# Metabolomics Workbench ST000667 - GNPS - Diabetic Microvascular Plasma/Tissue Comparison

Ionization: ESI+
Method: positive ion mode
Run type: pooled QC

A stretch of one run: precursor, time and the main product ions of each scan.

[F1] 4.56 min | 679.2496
mz,intensity
339.3446,100
340.3473,99
341.3507,32
338.3384,29
322.3210,16
323.3192,15
304.3100,14
321.3131,8
297.3148,7
339.2924,5
305.3084,4

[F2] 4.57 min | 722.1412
mz,intensity
549.0192,100
460.9526,69
722.1410,47
611.0271,23
627.0539,16
537.0254,12
611.0490,11
384.3968,9
522.9717,8
627.0853,6
687.1031,5

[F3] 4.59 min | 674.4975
mz,intensity
579.0881,100
338.3385,86
460.9545,73
355.0708,68
639.0849,66
639.1194,59
501.0584,58
341.0119,58
623.0249,52
570.3082,50
429.0814,43
184.0721,42
657.1588,40
321.3146,37
417.1076,32
221.0841,31
135.0652,30
343.0606,29
639.0493,26
614.3823,26
117.0905,22
400.9855,21
501.0388,17
266.9995,17
639.1759,13
637.0832,13
505.1245,12
412.9846,11

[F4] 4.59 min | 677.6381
mz,intensity
339.3441,100
338.3403,54
340.3474,49
322.3174,11
321.3142,6
323.3203,5
304.3067,5

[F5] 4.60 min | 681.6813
mz,intensity
344.3484,100
681.6790,23

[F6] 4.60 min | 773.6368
mz,intensity
436.3065,100
773.6397,59
376.2881,8
662.0434,5
419.3169,4

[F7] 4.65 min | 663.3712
mz,intensity
663.3640,100
490.0551,86
401.9844,71
400.9840,41
489.0546,24
478.0527,20
552.0696,17
556.1000,15
568.1019,12
605.3137,10
540.0672,9
477.0514,7
135.0630,7
419.9944,6
59.0631,5
463.9997,5
418.9941,4

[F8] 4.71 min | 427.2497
mz,intensity
427.2506,100
179.0015,24
164.9840,10
194.9947,10
247.0598,9
180.9791,9
196.9778,5
219.0284,4
147.1141,3
227.1032,3
347.1533,3
164.9941,3
180.9731,2
329.1453,2
195.0161,2
192.9875,2

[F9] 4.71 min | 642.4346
mz,intensity
625.4026,100
625.3201,58
505.3520,47
642.4352,45
385.2925,23
239.2375,18
509.1800,17
119.0850,14
621.3066,13
453.1224,12
487.3403,10
624.3270,8
487.3551,8
513.1914,7
531.0726,6
565.2304,5
279.1104,5
415.0443,5
512.1971,5
105.0712,5
533.1099,4

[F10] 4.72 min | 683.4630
mz,intensity
683.4575,100
623.3159,53
622.3188,12
511.1768,10
510.1819,10
59.0632,10
567.2486,7
223.0521,6
195.0332,6
610.2715,5
566.2240,5
336.1909,5
567.2625,4
622.2861,4
621.2997,3
588.0173,3
511.2224,3
335.1756,3
666.0737,3
666.3418,3
650.0307,3
509.9917,3
587.9921,3

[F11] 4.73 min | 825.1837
mz,intensity
825.1793,100
59.0621,21
184.0699,9
790.0872,6
643.2964,6
806.5778,5
643.2621,4
771.6446,4
489.0475,3
808.1237,3
721.3067,3
547.4847,2
281.0520,2
337.2653,1
712.1142,1

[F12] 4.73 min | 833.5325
mz,intensity
417.1586,100
833.5375,30
219.1739,5
704.3848,5

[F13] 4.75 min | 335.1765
mz,intensity
335.1779,100
283.1465,16
279.1153,16
243.1837,12
223.0602,9
227.0915,6
215.1451,6
213.1604,6
116.9734,5
271.1975,3
57.0747,3
223.0444,2
195.0369,2
193.0435,2
156.0929,2

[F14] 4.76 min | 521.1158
mz,intensity
281.0508,100
521.1193,95
223.0655,92
207.0354,48
299.0607,28
400.9680,21
401.0048,17
225.0533,16
326.9646,15
503.1034,14
503.1208,14
267.0133,14
147.0663,13
149.0472,8
225.0358,5

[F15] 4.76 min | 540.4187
mz,intensity
523.1132,100
283.0482,58
355.0699,39
281.0514,39
223.0639,35
225.0598,30
505.1020,30
299.0698,22
282.0503,18
301.0593,16
207.0317,15
402.9789,14
224.0670,13
417.0316,13
209.0299,12
343.0629,10
177.0901,8
297.0791,6
266.9986,6
341.0141,6
328.9686,6
327.1815,5
227.0398,5
373.0833,5
300.0621,5

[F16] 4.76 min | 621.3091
mz,intensity
621.3050,100
509.1820,57
565.2449,38
453.1206,22
335.1768,15
279.1141,14
223.0519,13
271.2056,11
433.1524,7
397.0591,5
215.1432,5
297.1238,2

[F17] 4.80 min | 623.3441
mz,intensity
511.1898,100
567.2512,79
510.1867,57
455.1250,28
566.2450,22
454.1235,21
223.0522,17
336.1803,13
224.0553,12
280.1180,12
279.1148,11
337.1836,10
272.2090,9
509.1838,9
335.1781,9
281.1200,6
273.2134,6
453.1236,6
271.2061,6
435.1594,6
434.1557,6
225.0575,5
398.0622,5

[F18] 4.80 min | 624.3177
mz,intensity
624.3171,100
512.1915,17
568.2575,14
511.1883,12
567.2511,6
456.1283,4
455.1310,4
510.1922,3
336.1791,2
280.1190,2
223.0522,2
224.0573,2
337.1803,2
281.1211,2
454.1231,2
273.2137,2
272.2095,1
271.2063,1
282.1208,1
335.1782,1
279.1124,1
225.0589,1
274.2185,1
566.2469,1
244.1777,1
216.1428,1
435.1646,1
399.0654,1

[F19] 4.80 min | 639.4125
mz,intensity
622.3092,100
566.2478,44
510.1868,35
509.1836,25
621.3078,15
454.1260,15
565.2456,14
336.1809,13
453.1223,11
335.1775,11
279.1155,9
272.2102,8
223.0527,8
280.1190,8
623.9440,7
271.2069,7
624.1380,6
224.0561,5
623.3577,4
623.7311,4

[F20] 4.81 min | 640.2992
mz,intensity
623.3123,100
511.1900,28
567.2518,27
510.1872,20
622.3101,19
566.2495,10
454.1261,7
455.1278,6
336.1804,5
509.1840,4

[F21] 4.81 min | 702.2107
mz,intensity
371.1008,100
355.0698,95
429.0878,89
445.1189,68
341.0182,47
702.2086,46
223.0638,37
281.0520,36
297.0829,25
667.1735,24
266.9998,20
359.0284,13
299.0618,10
519.1370,9
285.0097,8
207.0327,7
315.0930,6
503.1061,5
149.0451,5
685.1819,5
225.0428,5
651.1445,4
268.9785,4

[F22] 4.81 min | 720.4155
mz,intensity
720.4076,100
621.3059,15
355.0677,13
100.1133,11
341.0162,9
281.0565,7
605.5596,7
223.0636,5
359.0323,4
299.0651,3
429.0788,3
266.9967,3
149.0489,3
285.0018,2
221.0865,2
445.1141,2
83.0889,2
371.1207,2
371.1030,2
207.0322,2
225.0405,2
268.9776,1
415.0478,1
625.0154,1
265.0224,1
429.0986,1
184.0788,1
400.9813,1

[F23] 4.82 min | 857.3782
mz,intensity
237.0819,100
857.3757,48
195.0360,19

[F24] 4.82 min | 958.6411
mz,intensity
621.3068,100
338.3413,92
958.6404,90
565.2461,15
509.1850,9
757.4319,5
855.4067,4

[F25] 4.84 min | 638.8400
mz,intensity
621.3051,100
509.1821,81
565.2443,56
453.1205,28
335.1763,19
279.1140,17
622.3145,17
223.0513,17
271.2050,12
397.0585,6
215.1424,5
510.1849,4

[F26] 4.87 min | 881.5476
mz,intensity
696.5026,100
695.4997,11

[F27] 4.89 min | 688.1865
mz,intensity
355.0691,100
653.1277,90
415.0376,85
281.0486,50
475.0010,47
637.0793,42
371.0972,39
400.9856,38
341.0162,38
429.0820,35
549.0218,30
221.0824,24
223.0601,22
628.3105,18
184.0743,18
267.0008,16
671.1390,16
489.0566,15
431.0688,14
343.0085,14
460.9643,13
646.3360,12
645.3432,12
371.1153,12
432.0879,10
431.0911,10
147.0613,10
563.0814,9

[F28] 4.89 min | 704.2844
mz,intensity
357.0677,100
373.0993,96
431.0858,89
447.1173,89
355.0698,85
371.1009,78
356.0703,51
669.1718,49
372.1022,48
445.1185,40
429.0878,40
343.0158,38
341.0172,34
223.0631,33
446.1203,30
281.0508,27
430.0872,27
299.0750,20
283.0480,20
297.0815,18
266.9995,16
225.0609,16
342.0178,15
268.9965,14
282.0517,12
521.1357,10
224.0641,9
653.1429,8

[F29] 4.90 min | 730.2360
mz,intensity
730.2331,100
177.1244,14
519.1158,8
635.1124,5
406.9649,4
605.1795,3
285.0397,3
429.0914,3
159.1191,3
417.0252,2
341.0096,1
223.0695,1
59.0643,1
467.0978,1
355.0706,1
341.0273,1

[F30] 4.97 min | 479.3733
mz,intensity
479.3739,100
59.0636,61
314.9934,11
60.0660,10
372.1041,8
396.9909,5
310.9406,4

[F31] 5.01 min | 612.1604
mz,intensity
355.0697,100
281.0509,84
612.1617,52
297.0824,42
371.1014,39
299.0617,29
223.0632,24
595.1364,18
266.9986,12
207.0321,8
373.0809,6
225.0416,5

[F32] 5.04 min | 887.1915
mz,intensity
887.1961,100
697.5186,79
387.2838,47
385.2740,31
59.0643,22
869.5138,19
774.1048,16
851.5009,8
624.0467,7
700.5432,5
693.1034,5
372.1122,4

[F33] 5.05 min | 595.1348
mz,intensity
355.0745,100
281.0550,51
297.0916,43
223.0632,28
299.0567,15
256.9645,13
207.0384,12
297.0779,11
595.1298,10
371.1012,8
299.0755,7

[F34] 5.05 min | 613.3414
mz,intensity
356.0703,100
281.0505,75
282.0511,70
355.0704,69
372.1013,45
298.0836,36
297.0829,35
596.1348,33
299.0610,28
371.1004,26
223.0627,25
195.0354,23
300.0624,22
224.0641,15
266.9969,11
267.9987,10
207.0325,7
374.0825,7
208.0327,5
373.0811,5
225.0420,5

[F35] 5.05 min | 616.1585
mz,intensity
616.1588,100
357.0690,56
283.0496,47
359.0650,42
358.0687,30
373.0951,29
599.1371,24
281.0530,19
301.0678,18
285.0461,18
225.0582,16
299.0840,16
374.1010,13
284.0496,12
375.0990,12
372.0980,10
300.0656,10
303.0605,9
282.0489,9
298.0805,9
297.0898,9
268.9976,8
226.0534,7
223.0634,7
375.0757,7
207.0289,7
224.0636,7
209.0237,6

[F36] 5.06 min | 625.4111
mz,intensity
237.0810,100
195.0384,67
237.0940,37
431.0976,34
371.0713,31
431.1148,25
161.0952,5
59.0645,5

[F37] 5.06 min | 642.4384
mz,intensity
625.4069,100
642.4343,37
105.0698,12
311.1029,7
385.3014,7
505.3479,7
371.0569,5
195.0406,5

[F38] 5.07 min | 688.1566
mz,intensity
688.1583,100
653.1207,49
637.0954,29
489.0627,20
415.0357,20
355.0668,17
505.0902,15
400.9837,15
281.0495,13
671.1273,11
563.0717,11
341.0152,10
326.9718,8
221.0912,6
267.0018,6
460.9372,6
355.0863,5
474.9910,5
653.1783,5
475.0123,5
149.0411,4
371.0948,4
460.9490,4
549.0087,3
357.0593,3
299.0551,3
223.0586,3
344.9882,3

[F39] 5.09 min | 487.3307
mz,intensity
487.3328,100
319.1446,48
427.0009,43
357.0555,31
445.0049,26
375.2020,20
375.2259,16
383.0342,8
250.9852,7
232.9881,6
69.0482,5

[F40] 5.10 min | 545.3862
mz,intensity
545.3826,100
380.9919,33
359.0629,20
59.0641,12
338.9333,9

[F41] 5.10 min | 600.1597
mz,intensity
400.9836,100
489.0542,72
583.1305,57
600.1537,50
505.0846,28
415.0352,27
223.0619,22
493.0743,16
281.0505,15
343.0665,13
418.9949,13
565.1222,13
207.0333,12
491.0524,10
477.0467,9
326.9607,8
402.9819,7
297.0866,7
225.0437,6
266.9990,6
149.0437,5
283.0354,5
327.0351,4

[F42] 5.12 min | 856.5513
mz,intensity
856.5596,100
671.5032,76
724.5667,23
742.5817,12
822.5390,11
562.5212,7
822.5174,4
373.0935,4
447.1265,4
544.5176,4
385.2707,4
796.4716,3
822.5624,3

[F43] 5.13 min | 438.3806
mz,intensity
438.3777,100
239.1471,59
150.0272,40
421.3520,28
421.3169,28
149.0298,14
149.0192,12
133.0803,8
277.1695,8
276.1718,8
421.3806,7
133.0921,7
195.0364,3
125.0959,3

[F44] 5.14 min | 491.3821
mz,intensity
402.9872,100
59.0632,94
491.3831,77
456.1695,16
447.0342,16
400.9753,15
386.9570,10
147.0648,9
135.0592,9
386.9362,5

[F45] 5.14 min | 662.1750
mz,intensity
400.9829,100
489.0518,97
662.1700,39
477.0510,36
551.0709,18
567.0944,16
539.0684,15
555.0942,13
463.0057,10
418.9955,10
326.9692,9
135.0623,8
645.1462,7
388.9751,6
462.9389,6
465.0510,5
627.1465,5
197.0768,4

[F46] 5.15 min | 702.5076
mz,intensity
355.0684,100
371.0997,79
702.5017,70
429.0886,62
445.1192,56
667.1700,42
341.0152,37
281.0502,19
223.0633,17
184.0730,16
297.0808,12
299.0611,9
519.1346,8
315.0986,8
266.9999,7
577.1197,6
415.0336,6
685.1902,6
225.0463,5
359.0302,5
400.9847,5
285.0140,5

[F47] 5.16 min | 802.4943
mz,intensity
608.4626,100
184.0727,63
722.5546,31
722.5322,12
784.5808,11
355.0626,6
617.5108,5
608.4133,5
767.2287,5
455.1979,4

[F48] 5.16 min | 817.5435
mz,intensity
817.5392,100
688.3906,51
219.1749,25
744.4532,25
632.3306,16
800.5110,14
470.2289,12
526.2876,10
576.2676,8
163.1111,6
179.1052,6
364.1862,5
582.3519,5

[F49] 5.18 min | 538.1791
mz,intensity
355.0698,100
429.0899,43
538.1816,37
281.0510,37
341.0174,18
223.0636,14
266.9984,13
207.0292,9
299.0627,9
371.1023,8
221.0846,7
357.0867,7
297.0817,6
431.0995,5
209.0521,5
73.0486,5
359.0263,4
225.0455,4
521.1229,4
239.0917,4

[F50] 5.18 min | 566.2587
mz,intensity
372.0549,100
371.0529,69
177.1264,28
566.2614,24
195.0338,22
329.0012,16
330.0137,15
196.0408,14
425.3945,13
163.1211,12
312.0014,9
329.0176,7
161.1318,7
355.0731,6
177.1448,5
297.0811,5
159.1155,5
281.0587,5
496.1138,5

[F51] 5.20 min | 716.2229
mz,intensity
605.0800,100
371.0978,75
621.1199,62
355.0752,60
543.0637,58
449.0868,41
443.1027,37
543.0341,33
341.0135,29
429.0891,29
359.0507,27
266.9921,23
59.0619,23
449.1196,22
431.0830,22
177.1278,21
161.0942,18
609.1148,17
431.0928,15
369.0976,14
161.1291,13
311.1021,12
430.0875,11
177.1335,9
577.1369,8
223.0697,8
117.0733,8
355.0479,7
